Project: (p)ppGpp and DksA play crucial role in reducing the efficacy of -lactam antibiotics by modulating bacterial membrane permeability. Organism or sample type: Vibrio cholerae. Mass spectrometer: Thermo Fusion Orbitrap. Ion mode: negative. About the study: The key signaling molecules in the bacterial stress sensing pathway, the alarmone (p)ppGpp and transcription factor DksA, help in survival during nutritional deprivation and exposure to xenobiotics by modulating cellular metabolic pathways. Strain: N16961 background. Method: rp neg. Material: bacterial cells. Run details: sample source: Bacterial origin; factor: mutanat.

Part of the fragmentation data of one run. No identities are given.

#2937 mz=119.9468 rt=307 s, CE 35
50.516 10
52.261 9
52.263 10
61.988 100
72.534 9
84.867 9
90.126 10
90.206 10
92.159 10

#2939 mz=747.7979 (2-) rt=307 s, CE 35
53.607 25
80.505 24
84.645 27
96.018 29
104.119 29
138.091 29
173.554 100
189.088 50
210.876 24
264.182 23
433.452 26
509.601 25
527.138 28
747.799 44
1133.161 26
1443.521 27

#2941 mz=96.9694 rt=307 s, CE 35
51.618 9
57.646 7
68.707 9
68.851 9
78.959 100
79.957 57

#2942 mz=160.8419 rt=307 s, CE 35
89.884 72
93.940 63
94.963 58
132.112 68
132.980 72
149.989 75
160.841 100

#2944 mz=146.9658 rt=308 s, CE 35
61.988 100

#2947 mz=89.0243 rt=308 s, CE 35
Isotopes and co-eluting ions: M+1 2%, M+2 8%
50.126 17
50.350 19
55.598 17
61.390 18
64.886 17
65.287 16
82.175 16
82.836 15
89.024 100

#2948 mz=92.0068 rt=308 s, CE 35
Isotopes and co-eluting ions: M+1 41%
50.182 77
53.433 93
53.487 83
53.845 100
71.838 89
77.701 92

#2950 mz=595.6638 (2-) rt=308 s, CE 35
78.959 33
111.020 8
112.985 5
158.925 16
173.543 17
176.935 5
177.095 5
183.552 5
192.052 5
265.393 5
272.957 14
305.018 5
305.812 5
323.028 8
324.095 29
325.649 5
384.982 8
392.083 19
402.995 23
442.193 12
586.658 7
595.663 100
599.191 5
603.263 10
773.229 5
778.916 5
788.331 6
1121.669 5

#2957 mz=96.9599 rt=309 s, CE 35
78.959 78
79.957 62
88.983 8
96.960 100

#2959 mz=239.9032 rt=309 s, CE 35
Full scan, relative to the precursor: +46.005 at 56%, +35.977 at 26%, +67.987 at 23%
85.954 53
149.982 66
149.996 100
150.002 62
150.008 63
150.015 52
190.947 54

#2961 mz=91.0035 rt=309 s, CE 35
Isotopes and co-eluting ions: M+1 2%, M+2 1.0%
60.084 100

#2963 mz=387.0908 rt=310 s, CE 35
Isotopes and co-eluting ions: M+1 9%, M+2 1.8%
61.988 100
104.882 2

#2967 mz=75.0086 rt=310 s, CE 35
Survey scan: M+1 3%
50.013 23
52.380 27
53.708 24
54.226 25
56.791 28
75.008 100

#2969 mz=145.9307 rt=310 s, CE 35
55.035 27
58.952 26
61.988 100
64.047 23

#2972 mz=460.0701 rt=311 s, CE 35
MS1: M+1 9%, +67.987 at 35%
53.974 13
57.927 14
67.997 13
72.899 12
80.984 15
81.974 13
113.076 16
127.930 15
150.042 77
153.955 14
160.060 15
192.053 34
244.020 15
282.084 19
324.094 100
344.422 16
392.082 22

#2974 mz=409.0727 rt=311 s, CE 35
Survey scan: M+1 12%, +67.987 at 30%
61.988 62
77.051 18
78.959 100
80.957 18
147.813 18
150.041 77
192.052 28
205.997 19
324.095 69

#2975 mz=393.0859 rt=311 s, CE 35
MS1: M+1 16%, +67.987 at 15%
135.031 65
135.853 29
149.046 61
150.042 100
151.045 27
161.852 27
177.041 87
177.101 28
192.052 30
283.087 28
309.084 84
325.098 70
333.393 28
351.322 28
357.840 31

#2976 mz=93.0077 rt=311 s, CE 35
52.158 87
52.944 92
70.577 87
70.580 95
73.257 93
80.508 100
85.165 81
89.208 93

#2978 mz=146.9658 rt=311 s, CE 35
61.988 100

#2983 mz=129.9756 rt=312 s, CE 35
61.988 100

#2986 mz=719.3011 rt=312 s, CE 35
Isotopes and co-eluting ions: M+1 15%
122.934 14
128.034 23
161.112 14
455.080 13
617.251 15
719.299 100

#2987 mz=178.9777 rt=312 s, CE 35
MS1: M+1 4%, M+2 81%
50.936 18
59.922 16
73.059 17
83.896 17
90.998 97
122.959 21
134.987 100
150.884 19
150.953 20
162.913 16

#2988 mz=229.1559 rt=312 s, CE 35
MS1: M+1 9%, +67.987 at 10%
56.028 49
100.933 57
116.071 73
138.964 66
182.954 100
185.165 87
229.156 71

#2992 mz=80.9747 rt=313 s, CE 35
52.878 96
54.321 100

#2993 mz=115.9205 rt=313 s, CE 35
79.952 48
99.925 100
106.052 41
115.920 75

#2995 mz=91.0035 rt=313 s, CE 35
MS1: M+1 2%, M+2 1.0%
54.989 89
55.741 100
55.990 99
62.832 96
71.914 100

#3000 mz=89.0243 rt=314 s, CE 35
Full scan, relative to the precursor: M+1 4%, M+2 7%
76.078 14
89.024 100

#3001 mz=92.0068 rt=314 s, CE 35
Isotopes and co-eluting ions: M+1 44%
50.982 82
55.837 100
69.595 90
69.989 90
76.459 83

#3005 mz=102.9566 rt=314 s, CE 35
52.757 86
60.844 100
63.433 88
70.165 92
84.806 95
91.762 92
95.657 100

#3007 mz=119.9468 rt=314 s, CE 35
61.988 100
66.523 8
67.850 7
68.223 8

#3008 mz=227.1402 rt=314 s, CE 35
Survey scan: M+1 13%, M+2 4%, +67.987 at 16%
61.988 29
92.995 49
93.909 33
102.988 45
114.056 29
130.983 100
135.834 33
137.899 29
142.992 65
158.978 35
202.039 25
214.236 28
227.140 38

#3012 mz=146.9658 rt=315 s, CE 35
61.988 100

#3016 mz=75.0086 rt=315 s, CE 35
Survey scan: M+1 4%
55.865 18
57.215 19
68.683 23
69.435 24
73.440 20
75.008 100

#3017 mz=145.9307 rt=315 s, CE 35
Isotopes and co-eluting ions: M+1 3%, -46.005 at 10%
56.119 17
57.322 17
60.781 19
61.988 100
79.775 20
136.409 19

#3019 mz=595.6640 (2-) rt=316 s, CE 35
60.572 6
78.959 28
93.944 5
96.969 7
103.371 6
108.385 5
111.019 9
121.214 5
127.714 5
136.095 7
158.925 21
198.927 6
267.648 6
272.957 9
295.320 6
323.028 7
384.984 11
402.995 22
442.196 7
464.274 6
587.157 6
595.663 100
603.264 12
699.778 6
1092.357 7

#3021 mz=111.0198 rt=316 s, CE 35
57.097 43
58.276 46
59.156 37
64.325 45
111.019 100

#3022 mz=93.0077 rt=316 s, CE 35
58.059 89
61.709 96
63.806 100
83.884 85
84.462 80

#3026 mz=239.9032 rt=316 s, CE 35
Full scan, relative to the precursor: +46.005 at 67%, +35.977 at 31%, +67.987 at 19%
54.042 98
89.110 95
91.129 100
97.064 88
97.069 97
158.121 99
234.894 98

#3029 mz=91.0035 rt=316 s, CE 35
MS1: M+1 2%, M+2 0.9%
53.563 77
58.246 79
62.193 88
65.081 91
66.519 100
73.258 84
78.701 79
86.410 86

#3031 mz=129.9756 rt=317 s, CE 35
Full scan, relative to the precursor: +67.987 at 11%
61.988 100

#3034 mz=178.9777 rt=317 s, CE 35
65.911 19
90.998 90
107.033 22
134.987 100
153.053 23
176.972 21

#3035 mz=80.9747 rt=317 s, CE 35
56.903 100
56.954 86
69.053 100
71.005 96

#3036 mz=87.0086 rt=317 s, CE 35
56.014 93
56.492 94
56.659 88
63.850 100

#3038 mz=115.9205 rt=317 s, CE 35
79.038 43
79.076 45
99.925 100
115.920 52

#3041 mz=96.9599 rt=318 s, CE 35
73.098 8
78.959 100
79.957 45
96.960 94

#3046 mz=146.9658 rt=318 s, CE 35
61.988 100

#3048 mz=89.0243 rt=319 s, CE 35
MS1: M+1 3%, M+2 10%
65.998 19
74.073 16
77.939 17
89.024 100

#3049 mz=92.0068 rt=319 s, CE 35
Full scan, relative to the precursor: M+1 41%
51.864 80
52.351 73
62.735 96
65.341 79
68.444 100
72.412 84
72.415 90
86.056 89

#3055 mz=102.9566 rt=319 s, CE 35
51.975 89
58.551 88
91.906 93
97.530 100

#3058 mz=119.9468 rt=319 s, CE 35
61.933 7
61.988 100
68.029 7
112.933 7
113.061 7

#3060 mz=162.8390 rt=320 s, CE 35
61.988 88
118.992 41
142.981 42
151.187 32
162.839 100
